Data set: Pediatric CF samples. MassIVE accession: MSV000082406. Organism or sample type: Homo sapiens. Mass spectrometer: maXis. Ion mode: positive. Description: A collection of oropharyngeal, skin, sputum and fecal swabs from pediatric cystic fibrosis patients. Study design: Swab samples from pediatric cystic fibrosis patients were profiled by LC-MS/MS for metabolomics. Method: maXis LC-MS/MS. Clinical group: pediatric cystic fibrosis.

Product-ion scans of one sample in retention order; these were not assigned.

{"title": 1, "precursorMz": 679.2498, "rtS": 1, "mz_values": [367.134, 366.135, 365.134, 339.104, 338.104, 337.104], "intensity_values": [3, 25, 100, 2, 9, 54]}

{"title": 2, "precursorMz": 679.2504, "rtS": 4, "mz_values": [367.141, 366.137, 365.135, 338.107, 337.102], "intensity_values": [4, 17, 100, 6, 47]}

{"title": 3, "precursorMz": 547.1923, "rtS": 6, "mz_values": [339.117, 338.105, 337.104, 233.075], "intensity_values": [5, 21, 100, 12]}

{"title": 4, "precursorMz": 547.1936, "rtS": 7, "mz_values": [357.227, 338.110, 337.102, 233.076], "intensity_values": [4, 21, 100, 21]}

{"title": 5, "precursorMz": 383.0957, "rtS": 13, "mz_values": [383.091, 355.098, 341.262, 333.247, 311.058, 253.051, 227.059, 225.061, 216.942, 207.050, 201.037, 200.043, 199.041, 181.033, 163.021, 150.062, 149.056, 105.029], "intensity_values": [5, 6, 4, 11, 3, 4, 6, 8, 4, 5, 4, 8, 34, 11, 4, 4, 100, 84]}

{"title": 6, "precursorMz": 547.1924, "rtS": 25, "mz_values": [338.106, 337.102, 233.112, 233.075], "intensity_values": [20, 100, 3, 19]}

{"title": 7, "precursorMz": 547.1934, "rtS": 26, "mz_values": [338.108, 337.103, 234.074, 233.076], "intensity_values": [12, 100, 3, 11]}

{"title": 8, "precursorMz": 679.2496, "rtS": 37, "mz_values": [367.139, 366.137, 365.262, 365.133, 339.111, 338.108, 337.102], "intensity_values": [3, 22, 1, 100, 1, 8, 47]}

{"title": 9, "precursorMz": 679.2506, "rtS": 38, "mz_values": [366.137, 365.135, 339.106, 338.109, 337.180, 337.102], "intensity_values": [22, 100, 2, 8, 1, 56]}

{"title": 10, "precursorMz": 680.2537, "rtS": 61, "mz_values": [469.058, 368.138, 367.144, 366.135, 365.134, 364.399, 339.113, 338.111, 337.102, 243.091], "intensity_values": [1, 1, 4, 20, 100, 1, 2, 11, 57, 1]}

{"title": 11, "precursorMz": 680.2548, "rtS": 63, "mz_values": [367.140, 366.138, 365.193, 365.134, 338.103, 337.103, 243.094], "intensity_values": [5, 25, 1, 100, 10, 46, 2]}

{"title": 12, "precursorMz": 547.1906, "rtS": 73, "mz_values": [491.121, 451.491, 430.872, 417.087, 383.094, 365.137, 355.096, 345.762, 343.050, 339.103, 338.102, 337.220, 337.100, 272.994, 269.084, 233.075, 202.067, 193.090], "intensity_values": [2, 2, 2, 2, 3, 2, 2, 3, 3, 3, 19, 2, 100, 2, 4, 18, 3, 2]}

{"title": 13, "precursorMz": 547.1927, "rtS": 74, "mz_values": [483.047, 465.992, 429.350, 401.154, 386.131, 366.946, 366.139, 354.941, 348.900, 339.130, 338.211, 338.106, 338.069, 337.102, 337.053, 329.915, 329.211, 325.040, 324.022, 322.978, 310.047, 303.897, 292.089, 285.059, 234.077, 233.076, 233.037, 202.085, 192.058], "intensity_values": [2, 2, 2, 2, 2, 3, 2, 2, 2, 5, 3, 24, 3, 100, 4, 2, 3, 2, 2, 2, 2, 3, 2, 3, 2, 12, 2, 4, 3]}

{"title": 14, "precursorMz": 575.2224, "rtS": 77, "mz_values": [513.923, 453.001, 439.156, 396.201, 386.976, 371.009, 367.157, 367.133, 366.136, 366.087, 365.132, 348.123, 340.820, 338.099, 337.105, 334.038, 305.070, 263.110, 261.103, 233.077, 218.935, 166.914], "intensity_values": [5, 5, 5, 4, 4, 4, 5, 4, 8, 5, 100, 4, 5, 14, 61, 4, 4, 4, 19, 5, 4, 4]}

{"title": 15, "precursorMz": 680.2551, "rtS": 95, "mz_values": [460.065, 399.993, 367.137, 366.137, 365.134, 347.043, 339.109, 338.109, 337.102, 243.095], "intensity_values": [1, 1, 2, 21, 100, 1, 2, 7, 52, 2]}

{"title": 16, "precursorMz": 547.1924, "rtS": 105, "mz_values": [529.872, 470.760, 438.082, 425.996, 395.037, 390.011, 389.038, 385.974, 383.910, 365.137, 355.086, 344.988, 339.105, 339.006, 338.102, 337.154, 337.102, 337.012, 319.041, 309.077, 290.832, 285.065, 279.004, 268.048, 265.133, 234.091, 233.075, 183.100, 160.984], "intensity_values": [3, 2, 2, 2, 2, 2, 2, 2, 2, 2, 2, 2, 4, 2, 26, 2, 100, 3, 3, 3, 2, 2, 2, 2, 2, 2, 14, 2, 2]}

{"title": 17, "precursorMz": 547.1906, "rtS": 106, "mz_values": [532.460, 528.811, 526.965, 453.449, 452.798, 418.801, 409.263, 378.844, 365.130, 338.107, 337.242, 337.103, 280.070, 257.045, 252.976, 251.090, 233.077, 175.136], "intensity_values": [3, 2, 2, 3, 3, 2, 3, 3, 3, 33, 3, 100, 4, 3, 3, 2, 13, 3]}

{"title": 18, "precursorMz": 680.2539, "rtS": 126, "mz_values": [367.144, 366.138, 365.351, 365.205, 365.134, 338.106, 337.188, 337.103, 243.094, 183.099], "intensity_values": [3, 25, 1, 1, 100, 10, 1, 54, 1, 1]}

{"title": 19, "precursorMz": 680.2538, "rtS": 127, "mz_values": [367.135, 366.139, 365.194, 365.134, 345.786, 339.003, 338.105, 337.103, 243.097, 224.998, 183.097, 148.121], "intensity_values": [3, 23, 2, 100, 1, 1, 13, 41, 1, 1, 1, 1]}

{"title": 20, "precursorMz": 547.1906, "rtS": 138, "mz_values": [506.918, 502.101, 491.129, 467.127, 437.056, 425.203, 392.151, 384.974, 340.105, 339.108, 338.104, 337.171, 337.100, 336.854, 311.089, 278.841, 276.929, 265.009, 236.099, 233.077, 212.997, 181.029, 164.917, 160.985, 150.010, 146.062, 125.092, 109.148], "intensity_values": [2, 3, 2, 2, 2, 2, 2, 2, 2, 5, 26, 3, 100, 2, 3, 2, 2, 3, 3, 12, 2, 2, 3, 3, 3, 4, 3, 2]}

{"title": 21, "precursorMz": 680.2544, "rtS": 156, "mz_values": [367.142, 366.138, 365.134, 339.111, 338.108, 337.103, 243.100], "intensity_values": [3, 17, 100, 1, 8, 47, 1]}

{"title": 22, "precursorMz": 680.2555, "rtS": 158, "mz_values": [367.142, 366.139, 365.133, 338.107, 337.103], "intensity_values": [3, 23, 100, 10, 46]}

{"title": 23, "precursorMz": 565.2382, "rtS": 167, "mz_values": [528.236, 509.112, 502.070, 474.043, 457.173, 435.094, 424.124, 389.050, 386.133, 372.087, 367.982, 367.112, 366.135, 365.134, 338.107, 337.101, 328.065, 326.022, 302.059, 282.169, 265.107, 255.052, 253.132, 253.101, 252.123, 251.122, 249.110, 247.084, 233.071, 225.105, 224.026, 223.135, 223.090, 210.113, 207.020, 153.051], "intensity_values": [4, 5, 5, 4, 5, 7, 4, 9, 5, 6, 6, 5, 24, 100, 4, 24, 6, 5, 5, 5, 4, 7, 8, 7, 8, 67, 7, 6, 5, 17, 5, 10, 6, 6, 6, 4]}

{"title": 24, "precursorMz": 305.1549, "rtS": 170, "mz_values": [305.153, 284.082, 261.025, 259.125, 248.945, 233.034, 228.157, 226.036, 223.996, 219.021, 216.031, 215.018, 207.013, 206.112, 203.066, 198.068, 197.058, 197.014, 185.090, 181.046, 172.935, 170.054, 162.989, 158.097, 149.057, 148.983, 147.044, 141.097, 137.055, 132.081, 130.015, 111.020, 107.044, 105.028, 95.037], "intensity_values": [100, 6, 5, 9, 6, 6, 7, 7, 6, 5, 6, 13, 7, 6, 10, 6, 9, 6, 6, 5, 6, 8, 7, 7, 6, 5, 8, 8, 8, 6, 6, 6, 8, 14, 6]}

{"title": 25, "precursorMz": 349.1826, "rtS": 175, "mz_values": [349.182, 303.137, 303.051, 265.103, 256.096, 241.071, 237.974, 234.073, 215.069, 215.011, 213.126, 186.080, 185.080, 170.060, 165.074, 165.004, 164.069, 155.062, 154.059, 153.052, 152.035, 149.056, 147.023, 139.036, 136.055, 136.038, 129.098, 125.077, 125.054, 121.057, 119.048, 115.078, 114.038, 106.096, 106.062, 105.030], "intensity_values": [36, 10, 7, 8, 13, 8, 8, 7, 8, 21, 7, 13, 100, 9, 10, 7, 8, 14, 29, 65, 10, 10, 8, 30, 8, 10, 7, 8, 27, 9, 10, 11, 13, 12, 38, 13]}

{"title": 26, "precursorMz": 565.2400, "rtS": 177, "mz_values": [527.183, 455.287, 418.070, 376.051, 367.137, 366.139, 365.132, 344.070, 340.112, 339.136, 337.102, 333.650, 325.089, 314.197, 313.112, 308.108, 293.085, 276.087, 252.127, 252.083, 251.123, 247.011, 239.038, 232.108, 218.030, 215.055, 215.021, 213.154, 205.056, 197.083, 193.092, 189.005, 169.045, 165.054, 146.987, 103.040], "intensity_values": [2, 2, 2, 2, 2, 3, 7, 2, 2, 2, 14, 1, 1, 1, 2, 2, 2, 2, 12, 2, 100, 2, 1, 1, 2, 2, 2, 1, 2, 2, 1, 3, 1, 1, 1, 2]}

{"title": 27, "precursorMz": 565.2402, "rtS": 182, "mz_values": [535.138, 519.133, 518.130, 517.121, 509.022, 501.163, 445.097, 404.680, 403.089, 386.665, 385.098, 365.132, 350.134, 350.054, 347.097, 338.114, 337.102, 333.048, 323.045, 311.147, 303.086, 295.047, 263.063, 257.019, 253.135, 252.124, 251.194, 251.176, 251.123, 251.082, 205.001, 201.004, 191.071, 176.998, 143.105, 85.054], "intensity_values": [2, 1, 2, 2, 1, 2, 5, 2, 2, 2, 2, 9, 1, 1, 1, 5, 21, 2, 2, 1, 2, 2, 1, 2, 2, 11, 2, 1, 100, 2, 2, 1, 1, 2, 2, 2]}

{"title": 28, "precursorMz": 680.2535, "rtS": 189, "mz_values": [425.145, 367.141, 366.138, 365.134, 339.111, 338.107, 337.103, 243.092], "intensity_values": [1, 3, 27, 100, 1, 9, 42, 1]}

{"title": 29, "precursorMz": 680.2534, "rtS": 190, "mz_values": [367.140, 366.138, 365.134, 365.068, 338.105, 337.103, 243.097], "intensity_values": [3, 19, 100, 1, 8, 52, 2]}

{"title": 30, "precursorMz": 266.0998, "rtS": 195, "mz_values": [249.150, 219.064, 215.023, 213.076, 203.086, 182.016, 177.045, 173.089, 161.053, 159.027, 157.063, 154.077, 149.067, 145.096, 142.063, 142.034, 141.064, 132.067, 131.083, 130.041, 128.064, 122.059, 119.082, 115.050, 113.017, 105.027, 102.049, 97.053, 96.051, 95.050, 92.055, 91.112, 91.050, 84.069, 84.038, 80.971], "intensity_values": [5, 5, 6, 5, 5, 5, 5, 6, 5, 6, 5, 5, 6, 5, 5, 6, 6, 7, 5, 14, 6, 5, 5, 5, 5, 5, 10, 6, 5, 7, 29, 9, 100, 6, 26, 10]}

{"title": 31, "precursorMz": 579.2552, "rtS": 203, "mz_values": [535.211, 452.181, 395.032, 383.039, 366.137, 365.138, 338.106, 337.103, 328.116, 321.126, 316.175, 309.170, 307.105, 282.085, 276.091, 271.173, 270.103, 268.158, 267.159, 267.116, 267.066, 266.144, 265.136, 265.101, 261.103, 249.123, 245.151, 235.018, 227.005, 226.043, 221.092, 207.101, 199.055, 169.080, 149.052, 113.055], "intensity_values": [3, 3, 4, 5, 3, 15, 13, 100, 3, 6, 3, 4, 3, 4, 4, 4, 4, 6, 35, 4, 5, 6, 23, 4, 5, 3, 5, 4, 3, 3, 4, 10, 4, 4, 4, 6]}

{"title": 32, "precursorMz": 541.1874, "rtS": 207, "mz_values": [541.187, 539.262, 523.259, 481.262, 481.164, 478.145, 408.730, 397.145, 382.081, 365.133, 357.132, 347.146, 339.074, 337.105, 329.081, 310.137, 307.309, 297.165, 295.156, 281.128, 271.113, 267.155, 265.144, 256.063, 253.030, 249.112, 245.065, 235.089, 225.107, 219.100, 215.070, 214.085, 195.098, 151.036, 141.125, 97.063], "intensity_values": [100, 43, 7, 6, 10, 6, 6, 7, 7, 7, 7, 6, 8, 7, 14, 6, 6, 7, 15, 8, 10, 11, 7, 7, 8, 14, 7, 11, 7, 14, 9, 7, 9, 12, 6, 7]}

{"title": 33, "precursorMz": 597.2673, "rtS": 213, "mz_values": [581.109, 567.299, 435.752, 370.049, 365.141, 356.214, 352.191, 351.173, 345.204, 343.093, 339.115, 338.111, 337.102, 303.090, 293.132, 283.151, 281.130, 273.091, 267.162, 251.125, 249.110, 245.106, 243.119, 243.093, 235.128, 235.045, 229.120, 217.122, 215.114, 207.146, 190.131, 165.114, 165.094, 165.058, 157.086, 133.061], "intensity_values": [5, 7, 5, 5, 7, 8, 5, 8, 5, 7, 8, 7, 100, 5, 4, 5, 9, 7, 11, 6, 9, 5, 5, 5, 13, 6, 5, 19, 4, 5, 5, 4, 6, 5, 4, 5]}

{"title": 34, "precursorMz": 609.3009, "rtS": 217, "mz_values": [519.737, 376.081, 367.159, 366.140, 365.194, 365.135, 343.984, 338.103, 337.100, 293.135, 269.159, 268.158, 267.154], "intensity_values": [1, 1, 2, 4, 1, 14, 1, 1, 3, 3, 1, 11, 100]}

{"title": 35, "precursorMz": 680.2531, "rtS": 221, "mz_values": [367.136, 366.137, 365.133, 339.111, 338.107, 337.100, 243.093, 182.051, 181.046, 133.079], "intensity_values": [2, 27, 100, 2, 7, 48, 1, 1, 3, 1]}

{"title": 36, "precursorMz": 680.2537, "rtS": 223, "mz_values": [367.202, 367.137, 366.137, 365.134, 339.103, 338.104, 337.101], "intensity_values": [1, 3, 26, 100, 1, 9, 44]}

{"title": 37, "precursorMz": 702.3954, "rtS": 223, "mz_values": [702.398, 700.434, 616.057, 614.124, 602.071, 581.285, 555.837, 538.246, 521.583, 519.011, 476.202, 469.164, 460.133, 455.229, 451.095, 444.091, 434.171, 376.202, 365.133, 361.159, 350.167, 348.221, 337.102, 311.008, 304.124, 295.130, 289.060, 243.095, 233.116, 199.066, 181.023, 164.075, 163.115, 163.073, 105.032, 95.042], "intensity_values": [100, 8, 7, 7, 7, 8, 7, 7, 7, 8, 7, 8, 7, 7, 7, 7, 8, 9, 23, 7, 7, 7, 9, 10, 9, 12, 7, 9, 8, 7, 9, 7, 8, 47, 12, 7]}

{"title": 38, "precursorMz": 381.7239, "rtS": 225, "mz_values": [380.162, 379.164, 359.177, 355.105, 331.170, 329.211, 325.088, 321.116, 306.159, 297.070, 293.096, 281.130, 267.119, 242.077, 239.149, 232.144, 227.965, 221.135, 217.102, 212.109, 207.085, 207.053, 201.064, 195.120, 193.153, 178.112, 177.108, 166.087, 163.075, 159.011, 142.939, 137.068, 133.084, 112.083, 105.028, 89.055], "intensity_values": [29, 30, 31, 54, 28, 38, 37, 27, 29, 34, 28, 46, 39, 32, 30, 27, 39, 30, 37, 30, 36, 33, 46, 35, 48, 29, 100, 38, 30, 28, 32, 30, 91, 27, 65, 49]}

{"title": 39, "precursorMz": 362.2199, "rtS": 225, "mz_values": [360.138, 345.170, 343.109, 337.204, 319.109, 301.099, 298.118, 295.137, 293.039, 287.075, 271.124, 246.748, 245.068, 243.097, 215.021, 204.995, 189.128, 189.087, 181.044, 169.046, 165.081, 164.074, 163.154, 163.072, 161.985, 150.088, 148.034, 145.060, 143.085, 138.057, 137.056, 124.074, 120.087, 107.084, 106.032, 105.029], "intensity_values": [6, 3, 4, 3, 5, 3, 4, 3, 3, 3, 3, 4, 4, 7, 6, 3, 3, 3, 4, 3, 8, 14, 3, 100, 3, 3, 3, 4, 3, 4, 14, 3, 4, 4, 10, 58]}

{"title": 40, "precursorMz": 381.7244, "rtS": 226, "mz_values": [379.205, 359.677, 359.168, 353.203, 319.104, 317.047, 313.091, 293.179, 293.103, 261.100, 261.025, 249.111, 240.111, 240.080, 239.032, 225.055, 223.093, 222.122, 197.016, 189.044, 180.057, 177.109, 166.099, 161.086, 152.058, 149.055, 147.114, 143.069, 133.083, 109.093, 107.080, 106.032, 105.028, 102.063, 93.064, 89.053], "intensity_values": [24, 34, 24, 21, 22, 27, 19, 24, 22, 21, 20, 28, 20, 22, 20, 29, 35, 23, 20, 36, 23, 70, 24, 19, 21, 45, 34, 22, 100, 30, 19, 22, 72, 22, 20, 38]}
